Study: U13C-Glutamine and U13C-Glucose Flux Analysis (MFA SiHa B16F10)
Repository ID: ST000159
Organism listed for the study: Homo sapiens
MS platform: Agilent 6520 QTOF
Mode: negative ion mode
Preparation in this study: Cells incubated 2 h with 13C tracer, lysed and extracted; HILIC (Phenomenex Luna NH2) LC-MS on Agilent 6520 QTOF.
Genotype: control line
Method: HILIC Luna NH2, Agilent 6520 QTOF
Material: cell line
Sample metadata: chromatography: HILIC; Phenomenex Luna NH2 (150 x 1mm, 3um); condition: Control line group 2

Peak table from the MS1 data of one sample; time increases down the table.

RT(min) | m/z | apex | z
13.00 | 238.958 | 1.7e3 | -
13.00 | 265.150 | 1.3e3 | -
13.02 | 328.895 | 1.4e3 | -
13.02 | 546.840 | 1.2e3 | -
13.03 | 594.788 | 1.3e3 | -
13.03 | 410.892 | 1.0e3 | -
13.05 | 304.931 | 1.4e3 | -
13.05 | 116.072 | 1.0e3 | -
13.07 | 286.902 | 1.1e3 | -
13.08 | 276.942 | 3.5e3 | -
13.08 | 193.053 | 1.4e3 | -
13.08 | 301.051 | 1.2e3 | -
13.08 | 158.952 | 1.2e3 | -
13.08 | 254.907 | 1.1e3 | -
13.12 | 556.798 | 1.1e3 | -
13.13 | 233.047 | 1.3e3 | -
13.13 | 152.935 | 1.0e3 | -
13.15 | 718.761 | 1.1e3 | -
13.17 | 352.862 | 2.0e3 | -
13.17 | 450.976 | 1.8e3 | -
13.20 | 358.936 | 2.0e3 | -
13.20 | 546.830 | 1.2e3 | -
13.20 | 416.896 | 1.1e3 | -
13.22 | 956.974 | 2.7e3 | -
13.22 | 456.836 | 1.6e3 | -
13.22 | 999.923 | 1.5e3 | -
13.22 | 691.976 | 1.5e3 | -
13.22 | 120.038 | 1.0e3 | -
13.23 | 428.850 | 1.4e3 | -
13.23 | 540.826 | 1.4e3 | -
13.23 | 289.065 | 1.1e3 | -
13.23 | 255.107 | 1.1e3 | -
13.27 | 164.970 | 2.9e3 | -
13.27 | 333.059 | 2.1e3 | -
13.27 | 180.953 | 2.0e3 | -
13.27 | 328.892 | 1.8e3 | -
13.27 | 562.804 | 1.1e3 | -
13.28 | 612.794 | 2.1e3 | -
13.28 | 824.725 | 1.6e3 | -
13.28 | 350.870 | 1.6e3 | -
